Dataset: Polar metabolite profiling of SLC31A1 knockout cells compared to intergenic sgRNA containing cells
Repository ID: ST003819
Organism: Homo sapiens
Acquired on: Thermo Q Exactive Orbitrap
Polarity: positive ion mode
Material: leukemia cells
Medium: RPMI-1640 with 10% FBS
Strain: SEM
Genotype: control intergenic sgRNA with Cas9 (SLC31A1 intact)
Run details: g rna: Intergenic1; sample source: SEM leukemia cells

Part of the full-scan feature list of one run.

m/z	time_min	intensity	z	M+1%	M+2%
195.123	2.35	9.5e6	1	8	-
213.087	2.37	3.0e6	-	-	-
212.095	2.39	1.7e7	-	-	-
114.091	2.39	4.0e6	1	7	-
141.066	2.39	3.0e6	1	6	-
139.087	2.40	6.4e6	1	7	-
121.076	2.42	3.0e6	1	5	-
167.081	2.46	1.0e8	1	9	-
149.071	2.46	1.1e7	1	9	2
168.065	2.48	4.3e6	1	8	-
181.026	2.50	4.2e6	1	5	-
172.133	2.52	4.2e6	1	11	-
185.092	2.58	1.1e7	1	8	-
125.071	2.62	1.5e7	1	6	-
171.113	2.64	7.9e6	-	-	-
169.097	2.65	1.2e7	-	-	-
95.060	2.65	5.5e6	1	4	-
151.096	2.65	5.3e6	1	6	-
198.076	2.71	5.0e6	1	10	-
140.034	2.71	3.0e6	1	7	-
187.060	2.73	3.7e7	1	9	1
157.097	2.73	3.8e6	1	8	-
197.092	2.77	6.0e6	1	9	-
111.055	2.79	2.4e6	-	-	-
155.081	2.81	1.1e8	-	-	-
169.097	2.81	2.6e7	1	8	-
138.055	2.89	5.2e6	1	9	-
157.061	2.89	4.3e6	1	7	-
182.092	2.89	2.6e6	1	9	22
221.055	2.92	8.5e6	1	13	3
83.060	2.94	2.0e7	1	4	-
124.087	2.94	3.1e6	-	-	-
137.071	2.96	6.0e7	1	8	-
212.055	2.96	1.3e7	1	11	-
178.097	2.96	3.3e6	1	9	-
155.081	2.98	4.9e8	1	8	-
228.086	2.98	5.8e6	1	10	-
196.060	2.98	3.7e6	1	13	-
156.079	2.98	3.6e6	1	8	-
104.071	2.98	2.7e6	-	-	-
123.055	3.00	1.0e7	1	8	-
159.076	3.00	4.9e6	1	6	-
118.086	3.00	3.9e6	-	-	-
191.081	3.00	2.9e6	1	16	-
179.081	3.00	2.6e6	1	9	-
209.092	3.02	7.3e6	1	11	-
227.102	3.08	4.0e6	1	11	-
184.060	3.08	4.0e6	1	11	-
168.065	3.10	5.4e6	1	10	-
199.108	3.10	3.6e6	1	10	-
324.064	3.12	5.9e6	1	13	-
417.020	3.12	4.9e6	1	19	8
120.065	3.13	3.0e6	-	-	-
141.066	3.17	2.2e7	1	6	-
170.117	3.19	9.1e6	1	10	-
188.128	3.19	2.6e6	1	11	-
142.123	3.21	3.4e6	1	8	-
113.071	3.27	4.8e7	1	6	-
126.055	3.27	1.5e7	1	6	-
95.060	3.27	5.3e6	1	5	-
146.081	3.27	4.8e6	1	7	-
198.076	3.27	3.0e6	1	10	-
190.097	3.27	2.8e6	1	10	-
88.076	3.27	2.7e6	-	-	-
187.071	3.29	3.7e6	1	10	-
127.087	3.29	3.6e6	-	-	-
167.081	3.31	1.9e7	-	-	-
183.076	3.31	3.3e6	-	-	-
217.070	3.35	7.9e6	1	11	-
201.087	3.36	5.8e6	1	9	-
137.071	3.40	2.0e7	1	8	-
139.087	3.40	1.7e7	1	7	-
121.076	3.40	1.2e7	-	-	-
127.039	3.40	8.0e6	1	7	-
289.091	3.40	5.1e6	1	16	-
208.081	3.46	4.7e6	1	8	-
185.099	3.46	3.6e6	-	-	-
343.130	3.48	5.4e6	1	16	-
185.092	3.50	6.7e8	1	9	1
207.074	3.50	6.3e6	1	7	-
193.078	3.50	4.1e6	1	13	-
167.081	3.52	6.9e7	1	9	-
149.071	3.52	2.4e7	1	10	-
185.085	3.54	4.8e6	-	-	-
120.068	3.54	4.7e6	1	8	-
170.081	3.54	4.7e6	-	-	-
186.089	3.54	4.3e6	1	9	-
127.087	3.56	3.2e7	1	6	1
239.102	3.56	3.3e6	-	-	-
171.076	3.58	6.3e6	-	-	-
95.060	3.59	1.8e7	1	5	-
221.092	3.59	6.8e6	1	14	-
257.113	3.59	2.8e6	1	17	-
113.071	3.61	3.8e8	1	0	-
114.074	3.61	2.1e7	1	2	-
114.068	3.61	2.8e6	-	-	-
232.154	3.63	1.1e7	1	13	-
170.081	3.63	6.3e6	1	10	-
124.087	3.65	4.4e6	-	-	-
95.060	3.67	2.1e7	-	-	-
171.076	3.67	1.5e7	-	-	-
81.045	3.69	4.4e6	-	-	-
174.076	3.71	9.2e6	-	-	-
99.055	3.75	3.8e7	1	4	-
156.065	3.77	4.3e6	-	-	-
477.950	3.79	1.5e7	1	19	18
125.071	3.79	1.1e7	1	6	-
143.081	3.80	4.3e7	1	7	-
174.076	3.80	1.7e7	1	8	4
168.065	3.80	9.5e6	1	8	-
466.907	3.80	3.9e6	1	18	-
878.875	3.80	2.7e6	1	39	-
451.936	3.80	2.5e6	-	-	-
873.920	3.84	6.2e6	1	39	33
144.065	3.84	2.9e6	1	9	-
171.076	3.86	7.7e7	1	8	1
450.933	3.86	1.3e7	-	-	-
186.076	3.86	6.2e6	1	10	-
212.055	3.86	3.4e6	-	-	-
162.076	3.88	2.2e7	1	6	-
83.060	3.90	2.4e6	-	-	-
118.086	3.96	3.8e6	-	-	-
124.087	3.98	7.5e6	-	-	-
445.977	4.00	2.2e8	1	18	13
153.066	4.00	9.2e6	1	8	-
410.940	4.00	5.8e6	1	17	-
228.086	4.00	3.7e6	1	11	-
118.086	4.01	4.2e6	-	-	-
213.087	4.05	3.5e6	-	-	-
448.976	4.09	4.4e6	-	-	-
176.092	4.11	9.1e6	-	-	-
204.087	4.11	4.3e6	1	11	-
157.097	4.15	1.6e7	1	8	-
257.077	4.17	5.1e6	1	11	-
203.055	4.17	4.6e6	1	9	-
185.044	4.17	2.4e6	1	9	-
138.055	4.19	1.6e7	1	7	-
156.065	4.19	1.3e7	1	8	-
118.086	4.21	3.0e6	-	-	-
174.076	4.24	1.7e7	1	8	-
139.050	4.26	2.6e6	-	-	-
143.081	4.36	4.5e8	1	7	-
162.076	4.36	3.5e7	1	7	-
125.071	4.36	3.2e7	1	7	-
144.079	4.36	3.6e6	1	6	-
215.102	4.38	2.5e7	1	11	-
73.076	4.40	6.2e6	-	-	-
173.092	4.40	4.5e6	-	-	-
101.071	4.40	4.4e6	-	-	-
97.076	4.40	4.4e6	-	-	-
124.087	4.40	3.6e6	-	-	-
112.087	4.40	3.6e6	-	-	-
83.060	4.40	3.1e6	-	-	-
156.065	4.42	6.5e6	-	-	-
171.076	4.47	6.3e6	1	9	-
156.065	4.49	7.5e6	-	-	-
114.066	4.49	2.4e6	-	-	-
251.102	4.51	6.9e6	1	14	-
269.113	4.51	4.6e6	1	12	-
287.123	4.51	4.4e6	1	13	-
173.092	4.53	1.2e7	1	8	-
295.109	4.53	2.8e6	1	18	-
186.076	4.59	2.0e7	1	9	1
111.055	4.59	7.0e6	1	7	-
168.065	4.59	3.0e6	-	-	-
117.085	4.61	1.1e7	1	4	-
114.066	4.61	7.2e6	1	5	-
129.066	4.63	4.0e7	1	5	-
111.055	4.63	7.5e6	1	7	-
101.071	4.65	3.5e6	-	-	-
97.076	4.65	3.0e6	-	-	-
112.087	4.65	2.7e6	-	-	-
83.060	4.65	2.5e6	1	8	-
157.061	4.72	2.6e6	1	9	-
220.118	4.82	9.0e6	-	-	-
120.065	4.82	2.6e6	-	-	-
222.097	4.84	3.1e6	-	-	-
201.087	4.87	5.9e7	1	9	1
187.108	4.87	3.1e6	1	10	-
165.066	4.89	5.8e6	1	8	-
88.076	4.89	3.0e6	1	4	-
186.087	4.91	2.6e6	1	8	-
143.082	5.01	3.2e6	-	-	-
166.086	5.03	1.5e7	1	10	-
120.081	5.03	1.2e7	1	8	-
176.113	5.05	3.1e7	-	-	-
129.105	5.05	2.8e7	-	-	-
206.102	5.07	6.6e6	1	8	1
120.066	5.07	3.2e6	-	-	-
129.066	5.12	7.2e6	1	5	-
414.005	5.20	2.1e8	1	18	8
183.076	5.20	1.1e7	-	-	-
810.979	5.20	1.1e7	1	65	-
378.968	5.20	4.3e6	-	-	-
140.107	5.22	4.1e6	1	7	-
809.976	5.26	2.9e7	-	-	-
417.003	5.26	2.9e6	-	-	-
256.093	5.32	4.1e6	1	11	-
353.116	5.33	3.8e6	1	24	11
197.092	5.35	4.4e6	1	11	6
227.102	5.37	3.6e6	1	15	-
184.060	5.37	3.3e6	1	11	-
275.076	5.37	3.2e6	1	10	-
120.065	5.37	3.2e6	1	5	-
258.097	5.37	2.8e6	1	13	-
130.050	5.37	2.8e6	-	-	-
213.087	5.37	2.5e6	-	-	-
129.105	5.39	4.0e6	-	-	-
173.092	5.41	3.9e8	1	8	1
155.081	5.41	2.7e7	1	8	-
137.071	5.41	7.5e6	1	8	-
294.154	5.41	4.1e6	1	12	-
216.086	5.41	4.0e6	1	10	-
112.039	5.41	3.9e6	-	-	-
174.090	5.41	2.9e6	1	7	-
276.144	5.41	2.5e6	1	15	-
143.081	5.43	3.2e6	-	-	-
86.060	5.43	3.0e6	-	-	-
134.081	5.43	2.9e6	-	-	-
130.050	5.45	4.0e6	1	6	-
214.071	5.45	3.6e6	1	10	-
111.055	5.47	2.4e7	1	6	-
112.039	5.47	3.8e6	-	-	-
129.066	5.49	1.3e7	1	6	-
86.096	5.49	1.1e7	-	-	-
118.086	5.49	4.3e6	-	-	-
83.060	5.51	2.4e6	-	-	-
175.071	5.53	2.7e6	1	9	-
159.121	5.53	2.5e6	-	-	-
104.071	5.54	5.0e6	1	6	-
86.060	5.56	4.4e6	1	6	-
132.102	5.58	5.2e7	1	7	-
139.119	5.58	3.4e7	1	0	-
158.118	5.58	3.0e7	-	-	-
86.096	5.58	1.8e7	1	5	-
92.110	5.58	1.1e7	-	-	-
141.066	5.60	8.9e6	1	6	-
159.076	5.62	6.2e7	1	7	1
118.086	5.64	4.5e6	-	-	-
418.961	5.64	3.0e6	-	-	-
230.113	5.66	3.8e6	1	13	-
215.055	5.68	4.6e6	1	10	-
156.065	5.70	3.6e6	1	8	-
176.092	5.70	3.4e6	1	10	-
144.066	5.70	2.6e6	1	7	-
192.087	5.72	1.8e8	1	8	1
118.086	5.75	5.1e6	-	-	-
174.076	5.75	4.6e6	1	9	-
206.102	5.77	1.4e7	1	10	1
120.066	5.77	3.2e6	-	-	-
204.123	5.79	1.6e7	1	9	-
232.081	5.79	3.8e6	1	10	-
153.066	5.83	3.0e6	1	7	-
171.076	5.85	1.2e7	-	-	-
217.118	5.85	4.2e6	1	11	-
168.066	5.85	3.8e6	1	9	-
186.076	5.87	1.6e7	1	8	1
222.097	5.89	1.7e7	1	9	-
86.096	5.89	1.1e7	-	-	-
143.081	5.89	3.9e6	-	-	-
102.055	5.89	2.9e6	-	-	-
187.071	5.98	3.0e6	1	7	-
132.102	6.02	4.7e7	1	7	1
139.119	6.02	3.4e7	1	0	-
86.096	6.02	2.2e7	1	5	-
92.110	6.02	1.3e7	-	-	-
118.086	6.06	1.4e8	1	6	-
217.082	6.06	7.5e6	1	9	-
102.055	6.08	2.5e7	-	-	-
231.097	6.08	1.7e7	1	10	1
138.076	6.12	2.5e6	-	-	-
86.096	6.14	9.7e6	-	-	-
84.044	6.14	2.6e6	-	-	-
119.090	6.16	5.5e6	-	-	-
156.072	6.20	4.6e6	-	-	-
176.092	6.21	5.6e6	1	8	-
138.049	6.23	4.8e6	-	-	-
299.123	6.29	5.2e6	1	15	-
119.082	6.29	3.2e6	-	-	-
185.092	6.31	2.7e7	-	-	-
84.044	6.31	5.1e6	-	-	-
188.071	6.31	4.1e6	1	14	-
209.092	6.31	2.4e6	1	12	-
141.066	6.33	7.0e6	-	-	-
150.058	6.33	5.8e6	1	7	6
138.049	6.35	8.7e6	-	-	-
90.055	6.35	5.0e6	-	-	-
133.032	6.35	3.2e6	1	8	6
156.072	6.37	1.9e7	-	-	-
275.123	6.39	7.5e6	1	12	2
186.095	6.39	2.5e6	1	12	-
203.103	6.41	2.2e8	1	9	1
142.097	6.43	5.7e6	1	8	-
121.069	6.43	4.9e6	-	-	-
125.071	6.44	1.1e7	1	7	-
171.076	6.44	7.2e6	-	-	-
167.081	6.44	2.8e6	-	-	-
138.076	6.46	8.7e6	-	-	-
72.044	6.48	4.5e6	-	-	-
142.069	6.48	2.6e6	-	-	-
102.055	6.50	1.9e8	1	5	-
120.065	6.50	1.1e8	1	0	1
143.081	6.50	1.8e7	1	7	-
84.044	6.50	6.5e6	1	5	-
90.055	6.50	5.9e6	1	5	-
83.060	6.50	3.3e6	-	-	-
222.097	6.52	6.8e7	1	9	-
72.044	6.52	4.2e6	-	-	-
95.060	6.62	2.4e6	-	-	-
141.066	6.64	1.8e8	1	7	-
159.076	6.64	1.5e8	1	7	1
123.055	6.64	1.5e7	1	7	-
119.082	6.71	7.2e6	1	4	-
276.107	6.75	7.2e6	1	12	-
138.076	6.75	4.8e6	-	-	-
129.066	6.77	4.6e6	-	-	-
247.129	6.79	2.9e6	1	12	-
219.097	6.83	2.5e6	1	8	-
213.087	6.85	5.4e6	-	-	-
129.066	6.87	1.2e7	1	6	-
161.092	6.87	5.6e6	-	-	-
227.102	6.87	5.4e6	1	11	-
280.139	6.87	3.3e6	1	13	-
262.128	6.87	2.7e6	1	13	-
201.087	6.89	1.2e7	1	9	-
198.076	6.89	8.3e6	1	11	-
186.076	6.89	8.2e6	1	10	-
243.097	6.89	2.7e6	-	-	-
130.050	6.89	2.7e6	-	-	-
226.071	6.90	8.4e6	1	12	-
230.066	6.90	7.9e6	1	10	-
180.065	6.90	3.1e6	-	-	-
204.087	6.92	1.3e7	1	9	-
127.050	6.92	6.0e6	-	-	-
286.092	6.92	3.1e6	1	13	-
228.086	6.92	2.8e6	1	9	7
220.081	6.92	2.6e6	-	-	-
154.050	6.94	8.9e7	1	8	1
260.076	6.94	2.7e7	1	11	2
126.055	6.94	1.7e7	1	7	-
149.071	6.94	1.6e7	1	5	-
136.039	6.94	7.7e6	1	8	-
132.066	6.94	4.5e6	-	-	-
125.035	6.94	3.1e6	-	-	-
143.045	6.94	2.6e6	-	-	-
190.107	6.96	2.4e6	1	10	-
157.061	6.98	9.7e7	1	7	1
139.050	6.98	9.5e7	1	6	1
121.040	6.98	9.5e6	1	4	-
185.056	6.98	3.0e6	-	-	-
231.097	7.00	6.7e6	1	11	-
156.065	7.00	4.5e6	1	19	-
158.045	7.00	3.4e6	-	-	-
202.119	7.02	1.1e7	1	10	-
191.103	7.02	7.4e6	-	-	-
183.076	7.04	8.5e6	1	10	-
190.071	7.06	2.6e6	-	-	-
118.086	7.10	1.9e7	-	-	-
214.071	7.10	5.4e6	1	11	-
170.092	7.12	1.7e7	1	7	-
124.087	7.12	3.4e6	1	9	-
72.081	7.15	4.1e6	-	-	-
118.086	7.17	2.4e7	1	5	-
124.100	7.17	2.1e7	-	-	-
77.091	7.17	9.0e6	-	-	-
140.034	7.17	8.3e6	1	5	-
246.097	7.17	7.2e6	1	11	-
215.103	7.19	6.0e6	1	12	-
261.108	7.19	4.2e6	1	10	-
194.066	7.19	2.4e6	-	-	-
150.076	7.21	7.7e6	-	-	-
221.113	7.23	2.6e7	1	8	1
132.066	7.23	1.5e7	1	5	-
222.097	7.25	1.2e8	1	9	1
278.123	7.25	3.1e6	1	12	-
244.079	7.27	1.0e7	1	8	-
189.087	7.29	2.5e7	1	7	-
171.076	7.29	5.0e6	1	9	-
213.087	7.31	1.5e7	-	-	-
155.045	7.31	3.1e6	1	7	-
75.075	7.31	3.0e6	-	-	-
229.082	7.35	6.4e6	1	10	-
116.071	7.38	4.7e8	1	6	-
70.065	7.38	1.2e7	1	6	-
75.075	7.38	6.0e6	-	-	-
121.081	7.38	3.5e6	-	-	-
122.084	7.40	8.7e7	-	-	-
184.060	7.44	2.2e8	1	9	1
179.081	7.44	1.4e7	1	10	-
166.050	7.44	1.1e7	1	8	-
156.065	7.44	4.8e6	1	9	-
116.074	7.44	3.0e6	-	-	-
173.056	7.46	2.9e7	1	6	1
138.055	7.46	5.7e6	1	8	-
116.066	7.46	2.8e6	-	-	-
88.076	7.46	2.6e6	1	8	-
169.061	7.52	3.8e6	-	-	-
247.092	7.56	3.6e7	1	10	1
118.086	7.56	7.9e6	-	-	-
142.050	7.56	3.7e6	-	-	-
